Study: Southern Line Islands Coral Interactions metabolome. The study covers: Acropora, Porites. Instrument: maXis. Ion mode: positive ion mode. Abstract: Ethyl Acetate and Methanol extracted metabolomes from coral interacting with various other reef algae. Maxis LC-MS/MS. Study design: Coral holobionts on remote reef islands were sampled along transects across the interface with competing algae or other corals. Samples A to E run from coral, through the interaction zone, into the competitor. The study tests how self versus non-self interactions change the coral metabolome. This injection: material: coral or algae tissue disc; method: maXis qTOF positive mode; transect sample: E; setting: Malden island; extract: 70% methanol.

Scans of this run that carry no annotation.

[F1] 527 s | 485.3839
major (>30%):
482.526
moderate (10-30%):
140.081, 143.143, 156.042, 213.149, 235.130, 286.316, 335.258, 349.741, 420.165, 460.401, 462.278, 464.522, 465.524, 466.522, 471.433, 479.218, 483.527

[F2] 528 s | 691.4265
major (>30%):
137.056, 139.013, 144.073, 177.124, 193.089, 331.196, 353.307, 358.306, 421.247, 446.281, 490.333, 688.605, 689.487, 691.418
moderate (10-30%):
251.088, 323.150, 328.201, 489.335

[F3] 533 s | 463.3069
major (>30%):
149.137, 351.177, 460.371, 461.271, 461.361
moderate (10-30%):
95.085, 121.100, 153.087, 159.068, 191.065, 215.188, 251.123, 276.128, 277.105, 329.212, 355.208, 373.226, 403.262

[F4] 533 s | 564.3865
major (>30%):
226.950, 392.240, 482.395, 504.371, 561.445, 562.371, 564.383
moderate (10-30%):
142.117, 175.955, 183.124, 185.117, 207.088, 285.238, 391.214, 453.238, 470.423, 561.328, 562.417

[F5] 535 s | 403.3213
major (>30%):
91.057, 107.096, 123.116, 135.011, 145.107, 149.093, 193.045, 203.145, 221.120, 247.218, 263.128, 265.176, 291.222, 313.193, 319.192, 362.197, 383.326, 401.273

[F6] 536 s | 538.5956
major (>30%):
536.606, 538.591
moderate (10-30%):
135.116, 173.160, 179.069, 197.067, 227.130, 250.149, 251.121, 264.127, 270.286, 340.792, 374.081, 468.733, 469.349, 476.278, 495.311, 520.579

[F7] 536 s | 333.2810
major (>30%):
109.105, 123.045, 123.079, 133.115, 135.118, 137.096, 164.145, 201.187, 240.276, 251.076, 331.216, 333.279
moderate (10-30%):
107.872, 111.115, 265.098, 269.158, 277.174, 290.177

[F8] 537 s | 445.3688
major (>30%):
445.363
moderate (10-30%):
123.038, 125.054, 141.067, 153.041, 154.065, 181.077, 184.984, 207.062, 219.106, 233.075, 233.113, 379.164, 380.226, 386.129, 415.381, 429.222, 443.353

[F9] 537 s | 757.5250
major (>30%):
165.052, 186.123, 215.141, 216.153, 226.950, 233.160, 273.179, 318.215, 360.234, 551.363, 644.740, 651.307, 712.383, 713.392, 753.504, 755.497, 755.539, 757.522

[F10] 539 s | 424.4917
major (>30%):
424.487
moderate (10-30%):
125.093, 151.146
minor (<10%):
95.083, 123.040, 163.147, 169.956, 177.161, 185.100, 193.081, 214.249, 220.937, 229.274, 269.207, 293.137, 333.196, 387.279, 408.458

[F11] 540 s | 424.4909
major (>30%):
424.486
moderate (10-30%):
111.119
minor (<10%):
97.100, 109.104, 123.085, 139.114, 151.143, 164.924, 177.167, 179.087, 221.938, 240.915, 241.069, 244.988, 265.179, 307.153, 331.255, 364.203

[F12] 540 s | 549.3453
major (>30%):
137.059, 147.039, 183.066, 225.079, 243.089, 247.061, 254.293, 377.192, 437.211, 438.211, 489.323, 489.399, 490.315, 492.542, 546.373, 546.454, 547.350, 547.387

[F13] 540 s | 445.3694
major (>30%):
443.348, 445.366
moderate (10-30%):
114.090, 141.053, 151.033, 158.963, 169.085, 208.103, 221.090, 251.170, 263.086, 269.233, 275.133, 277.177, 280.874, 290.214, 293.137, 401.237

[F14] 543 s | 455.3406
major (>30%):
153.055
moderate (10-30%):
83.930, 111.088, 165.090, 171.068, 227.181, 238.051, 402.251, 445.286
minor (<10%):
56.064, 106.872, 124.126, 125.063, 130.906, 225.116, 305.242, 341.246, 417.388

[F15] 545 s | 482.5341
major (>30%):
482.529
moderate (10-30%):
254.284, 464.520
minor (<10%):
137.105, 151.148, 153.054, 171.069, 226.254, 230.248, 240.269, 242.280, 255.287, 258.279, 282.315, 286.310, 465.521, 479.325, 480.505

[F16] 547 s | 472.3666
major (>30%):
153.055
moderate (10-30%):
135.046, 154.056, 171.065, 172.067, 283.191
minor (<10%):
55.009, 125.059, 126.063, 152.928, 167.073, 172.117, 247.096, 248.090, 261.221, 269.227, 363.235, 365.210

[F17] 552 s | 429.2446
major (>30%):
241.001, 317.109, 335.115, 353.125
moderate (10-30%):
125.099, 169.089, 178.997, 186.009, 195.005, 222.995, 223.798, 228.981, 242.004, 306.142, 327.152, 329.164, 409.419, 429.240

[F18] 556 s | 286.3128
major (>30%):
95.091, 106.038, 139.120, 150.089, 169.985, 178.967, 186.989, 196.974, 206.965, 208.967, 216.973, 221.984, 222.983, 284.292
moderate (10-30%):
143.986, 176.998, 180.972, 214.987

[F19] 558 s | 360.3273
major (>30%):
107.088, 109.083, 121.065, 125.092, 145.103, 147.112, 150.091, 164.100, 189.155, 207.157, 215.089, 221.106, 263.129, 278.163, 284.795, 304.147, 342.090, 345.190

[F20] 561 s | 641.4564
major (>30%):
317.187, 477.319, 478.323, 573.402
moderate (10-30%):
86.989, 206.180, 251.126, 289.185, 301.147, 307.145, 335.197, 371.225, 444.869, 480.345, 572.394, 606.888, 639.405, 639.484

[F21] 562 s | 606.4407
major (>30%):
200.950, 258.147, 272.293, 276.155, 322.169, 336.187, 353.937, 364.168, 382.187, 434.290, 435.281, 544.420, 603.318, 603.388, 603.489, 604.410, 604.500, 606.448

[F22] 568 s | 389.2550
major (>30%):
149.022, 389.249
moderate (10-30%):
105.071, 121.025, 123.077, 134.039, 162.134, 187.145, 193.089, 197.162, 273.164, 291.806, 326.951, 332.233, 333.283, 341.089, 359.199, 387.277

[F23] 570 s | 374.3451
major (>30%):
132.079, 150.092, 151.094, 374.340
moderate (10-30%):
107.082, 133.096, 151.989, 164.036, 211.143, 233.144, 233.223, 271.163, 279.169, 289.140, 294.222, 317.205, 318.211, 359.244

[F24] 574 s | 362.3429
major (>30%):
95.085, 107.082, 109.064, 110.108, 137.098, 155.109, 156.072, 158.961, 245.144, 297.087, 301.140, 305.172, 317.172, 360.369
moderate (10-30%):
249.111, 263.167, 271.157, 354.151

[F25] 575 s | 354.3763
major (>30%):
117.071, 125.094, 158.153, 268.300, 284.296, 354.373
moderate (10-30%):
95.083, 120.096, 159.160, 170.106, 180.173, 186.087, 259.124, 265.091, 266.284, 295.185, 298.316, 312.316

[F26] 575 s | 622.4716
major (>30%):
119.080, 123.085, 123.114, 135.050, 137.056, 169.052, 183.069, 226.955, 261.117, 293.140, 340.360, 341.355, 349.346, 589.819, 619.266, 620.347, 620.454, 620.500

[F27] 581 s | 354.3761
major (>30%):
111.121, 135.117, 175.107, 266.287, 284.295, 285.299, 352.355, 354.372
moderate (10-30%):
102.095, 121.103, 122.103, 136.119, 180.152, 203.098, 217.125, 238.063, 265.173, 324.168

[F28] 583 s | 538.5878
major (>30%):
492.548, 536.578, 538.590
moderate (10-30%):
123.040, 254.284, 282.315, 286.309, 493.553, 494.562, 520.582
minor (<10%):
110.112, 125.019, 255.291, 349.317, 393.218, 397.213, 408.808, 536.791

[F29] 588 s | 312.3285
major (>30%):
88.064, 111.079, 119.091, 127.110, 145.102, 163.147, 177.089, 183.064, 213.125, 216.164, 245.072, 252.132, 252.259, 262.708, 270.193, 270.277, 294.312, 310.296

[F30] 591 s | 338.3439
major (>30%):
338.341
moderate (10-30%):
97.063, 111.041, 123.046, 123.114, 187.115, 221.991, 223.098, 237.234, 250.114, 267.160, 296.336, 297.333, 303.228, 320.336, 321.332, 332.125, 336.329

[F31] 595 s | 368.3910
major (>30%):
172.170, 368.388
moderate (10-30%):
121.104, 125.061, 141.134, 144.135, 158.157, 159.163, 173.178, 184.105, 226.252, 245.157, 252.086, 282.314, 284.293, 303.183, 323.230, 338.064

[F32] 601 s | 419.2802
major (>30%):
293.139, 335.146, 417.256, 419.274
moderate (10-30%):
123.117, 139.037, 141.058, 153.095, 158.965, 165.088, 167.037, 208.110, 287.100, 313.891, 330.198, 416.393, 417.286, 417.367

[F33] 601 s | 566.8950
major (>30%):
158.966, 226.951, 564.381
moderate (10-30%):
169.125, 181.120, 266.286, 464.516, 482.532, 520.579, 521.585, 535.363, 545.649, 548.580, 563.369, 564.764, 565.353
minor (<10%):
110.103, 282.316

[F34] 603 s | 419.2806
major (>30%):
417.254, 419.275
moderate (10-30%):
161.057, 168.076, 177.093, 198.935, 207.137, 239.121, 291.232, 319.145, 319.178, 322.133, 331.298, 361.175, 361.195, 403.282, 404.394, 408.008

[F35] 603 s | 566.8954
major (>30%):
226.951, 294.937, 362.928, 563.355, 564.364, 565.359
moderate (10-30%):
125.139, 151.151, 193.081, 389.265, 501.511, 521.605, 548.592, 551.444, 563.367, 564.440, 564.486, 565.298

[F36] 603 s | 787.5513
major (>30%):
494.566, 495.567, 787.547
moderate (10-30%):
226.950, 305.133, 785.591
minor (<10%):
123.092, 158.966, 249.137, 295.320, 307.126, 322.229, 341.204, 362.923, 446.899, 496.568, 784.592, 785.569

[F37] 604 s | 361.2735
major (>30%):
123.043, 149.093, 153.046, 158.964, 158.982, 181.120, 185.079, 193.078, 219.136, 233.126, 253.168, 259.160, 287.137, 291.678, 293.136, 345.160, 359.253, 359.347

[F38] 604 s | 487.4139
major (>30%):
349.183, 485.392, 485.548, 487.415
moderate (10-30%):
90.985, 216.921, 226.951, 235.130, 237.229, 247.140, 263.167, 272.838, 277.185, 334.287, 371.172, 373.107, 373.230, 485.297

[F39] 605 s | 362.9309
major (>30%):
158.961, 361.199, 361.229, 361.269
moderate (10-30%):
123.050, 125.054, 163.111, 169.049, 181.122, 226.954, 265.146, 301.142, 305.210, 307.233, 355.398, 361.126, 361.173, 361.184

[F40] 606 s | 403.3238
major (>30%):
132.080, 150.090, 239.015, 249.189, 291.164, 330.183, 401.252, 403.318
moderate (10-30%):
114.092, 119.088, 151.040, 151.102, 187.142, 225.061, 257.157, 315.187, 370.240, 386.222

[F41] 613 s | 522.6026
major (>30%):
522.596
moderate (10-30%):
505.505, 520.579
minor (<10%):
75.080, 121.102, 123.117, 223.060, 223.199, 268.300, 270.313, 293.175, 309.171, 409.157, 461.378, 462.316, 489.470, 506.514, 520.816

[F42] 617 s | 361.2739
major (>30%):
90.977, 104.967, 107.963, 108.081, 140.115, 143.099, 158.967, 165.045, 177.130, 226.963, 249.147, 255.158, 278.144, 289.132, 310.835, 343.141, 359.217, 361.279

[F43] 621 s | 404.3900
major (>30%):
80.959, 105.071, 107.088, 123.042, 139.068, 165.112, 169.092, 205.114, 217.088, 237.138, 251.083, 293.139, 315.237, 317.173, 317.246, 362.278, 373.186, 402.411

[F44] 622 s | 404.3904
major (>30%):
109.106, 129.990, 153.093, 177.053, 193.098, 303.156, 307.210, 331.211, 332.214, 333.175, 345.246, 361.214, 387.136, 387.260, 389.234, 402.272, 402.406, 404.389

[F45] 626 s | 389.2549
major (>30%):
389.253
moderate (10-30%):
387.234
minor (<10%):
71.010, 164.087, 165.081, 207.140, 223.084, 237.116, 245.058, 251.061, 275.128, 320.225, 327.190, 331.183, 333.175, 333.201, 372.348, 387.332

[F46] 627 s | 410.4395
major (>30%):
158.154, 159.157, 410.435
moderate (10-30%):
123.038, 143.125, 158.178, 183.065, 205.080, 221.109, 229.166, 252.131, 263.158, 277.182, 284.299, 344.181, 348.229, 349.195, 408.423

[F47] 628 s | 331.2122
major (>30%):
331.210
moderate (10-30%):
108.069, 109.099, 119.089, 123.112, 124.121, 141.091, 165.961, 177.056, 187.058, 197.079, 229.122, 233.115, 248.142, 265.099, 269.080, 275.111, 305.868

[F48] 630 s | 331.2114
major (>30%):
331.209
moderate (10-30%):
123.119, 161.082, 191.145, 329.195
minor (<10%):
111.075, 196.130, 198.131, 203.109, 215.063, 229.102, 243.105, 265.092, 266.972, 273.108, 273.142, 273.170, 305.158

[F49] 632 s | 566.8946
major (>30%):
158.964, 226.952
moderate (10-30%):
227.954, 464.520, 563.384, 564.380, 564.842, 565.341, 565.374
minor (<10%):
123.044, 211.036, 226.249, 227.056, 247.203, 294.134, 408.430, 564.495, 565.252

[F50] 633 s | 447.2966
major (>30%):
447.293
moderate (10-30%):
445.282
minor (<10%):
107.966, 137.066, 249.039, 249.115, 277.145, 343.261, 355.208, 359.231, 359.263, 361.212, 387.274, 389.236, 391.312, 399.238, 445.228, 445.332

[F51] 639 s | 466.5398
major (>30%):
466.534
moderate (10-30%):
463.305
minor (<10%):
155.116, 165.090, 168.101, 203.066, 237.143, 242.285, 257.075, 334.174, 349.194, 351.180, 355.392, 396.329, 399.220, 422.375, 445.929, 464.296

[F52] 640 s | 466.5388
major (>30%):
123.042, 279.152, 463.297, 464.305
moderate (10-30%):
111.114, 116.048, 125.003, 177.098, 194.083, 214.152, 242.278, 249.218, 263.047, 264.201, 284.029, 329.243, 341.236, 391.209

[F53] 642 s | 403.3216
major (>30%):
149.093, 221.072, 254.217, 273.181, 291.194, 297.244, 317.175, 326.332, 331.210, 345.245, 401.242, 401.296, 403.316
moderate (10-30%):
219.091, 263.156, 287.123, 337.133, 388.176

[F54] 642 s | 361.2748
major (>30%):
90.983, 109.103, 123.043, 151.085, 158.965, 163.145, 166.050, 211.111, 221.152, 226.951, 235.130, 237.142, 277.177, 303.158, 303.189, 305.150, 359.214, 361.270

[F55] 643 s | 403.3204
major (>30%):
137.056, 152.075, 179.106, 191.066, 247.881, 290.153, 303.146, 313.200, 314.914, 316.240, 333.198, 345.244, 349.157, 361.276, 384.222, 385.155, 401.207, 401.303

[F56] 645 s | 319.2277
major (>30%):
109.103, 123.114, 133.101, 181.077, 196.978, 197.011, 204.165, 219.856, 241.834, 242.140, 261.150, 262.148, 263.129, 275.180, 317.200
moderate (10-30%):
317.711
minor (<10%):
125.103

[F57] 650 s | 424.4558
major (>30%):
123.045, 135.080, 137.093, 153.090, 170.161, 172.169, 173.167, 186.185, 188.908, 193.102, 226.953, 235.942, 237.105, 297.227, 333.253, 335.222, 363.250, 421.344

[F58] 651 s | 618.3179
major (>30%):
333.067, 521.225, 522.227, 523.225
moderate (10-30%):
315.055, 317.056, 335.064, 524.228, 615.525, 616.539
minor (<10%):
165.090, 193.087, 307.160, 334.072, 577.281, 615.466, 616.415, 616.497

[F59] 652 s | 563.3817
major (>30%):
563.375
moderate (10-30%):
158.966, 226.952, 284.298, 295.151, 502.388, 506.563, 560.467, 560.607, 561.324, 561.361, 561.407, 561.422, 561.442
minor (<10%):
279.159, 333.166, 361.042, 561.574

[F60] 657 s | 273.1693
major (>30%):
100.078, 193.997, 273.171
moderate (10-30%):
213.045, 215.086, 217.830

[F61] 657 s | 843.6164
major (>30%):
522.596, 841.672, 843.606
moderate (10-30%):
70.098, 123.043, 167.099, 225.134, 226.948, 422.911, 430.910, 494.561, 508.572, 523.605, 775.541, 840.680, 841.570, 841.615, 841.740

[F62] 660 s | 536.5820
major (>30%):
536.577
moderate (10-30%):
534.593
minor (<10%):
123.039, 254.283, 254.294, 268.300, 281.055, 284.294, 291.116, 333.279, 337.211, 469.345, 482.540, 483.209, 492.552, 495.260, 533.341, 534.330

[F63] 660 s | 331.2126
major (>30%):
91.062, 111.081, 113.100, 123.081, 128.896, 191.103, 215.121, 216.094, 226.917, 252.762, 261.134, 274.151, 298.777, 329.201
moderate (10-30%):
242.106, 327.012, 327.819, 328.352

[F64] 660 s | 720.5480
major (>30%):
226.951, 718.802, 720.540
moderate (10-30%):
111.119, 161.188, 242.922, 351.217, 362.936, 363.926, 377.267, 522.595, 549.397, 608.416, 609.423, 685.435, 717.584, 718.387, 718.569

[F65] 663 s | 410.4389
major (>30%):
158.152, 237.112
moderate (10-30%):
123.110, 132.070, 143.105, 149.127, 155.101, 159.159, 160.156, 169.047, 172.964, 191.172, 215.112, 221.088, 249.112, 251.300, 255.119, 295.159

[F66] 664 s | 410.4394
major (>30%):
158.154, 159.160, 410.438
moderate (10-30%):
78.913, 140.143, 144.146, 172.170, 176.173, 179.066, 222.128, 225.113, 237.106, 256.113, 256.285, 275.148, 297.019, 310.144, 378.305

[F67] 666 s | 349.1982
major (>30%):
104.131, 111.077, 125.059, 140.041, 179.064, 179.085, 193.091, 195.067, 209.078, 245.148, 259.170, 279.121, 279.157, 291.233, 303.194, 347.173, 347.215, 347.259

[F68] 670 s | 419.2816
major (>30%):
359.223, 417.259, 417.431, 419.278
moderate (10-30%):
94.924, 97.102, 125.095, 150.098, 193.081, 258.280, 278.144, 279.151, 309.254, 361.220, 374.331, 416.418, 417.288, 417.373

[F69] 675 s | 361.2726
major (>30%):
76.930, 90.981, 105.037, 138.133, 143.108, 153.088, 158.966, 186.115, 187.130, 188.986, 227.023, 235.123, 242.872, 344.226, 359.155, 359.183, 359.214, 361.276

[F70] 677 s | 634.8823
major (>30%):
226.949
moderate (10-30%):
158.965
minor (<10%):
107.047, 115.072, 178.092, 197.777, 209.083, 213.073, 230.118, 294.937, 363.284, 366.192, 430.924, 449.288, 599.862, 631.455, 632.489, 632.952

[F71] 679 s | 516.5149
major (>30%):
90.021, 107.967, 123.119, 153.049, 165.096, 226.952, 232.137, 244.917, 249.096, 305.214, 317.211, 319.221, 358.039, 418.345, 455.233, 501.382, 513.422, 514.538

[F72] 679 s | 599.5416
major (>30%):
139.152, 157.061, 158.967, 195.072, 226.947, 325.165, 350.386, 402.235, 422.896, 493.549, 494.570, 540.484, 546.971, 595.068, 596.377, 597.074, 597.496, 597.526

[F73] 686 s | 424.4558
major (>30%):
158.959, 172.170, 223.089, 235.124, 296.329, 422.431, 424.451
moderate (10-30%):
95.087, 119.084, 125.058, 139.068, 165.052, 177.135, 181.138, 221.111, 249.109, 300.168, 362.188

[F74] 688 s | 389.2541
major (>30%):
389.250
moderate (10-30%):
387.234
minor (<10%):
103.954, 123.082, 123.119, 178.987, 183.065, 188.985, 191.111, 193.083, 197.115, 219.858, 221.855, 237.112, 273.157, 305.165, 323.144, 341.187
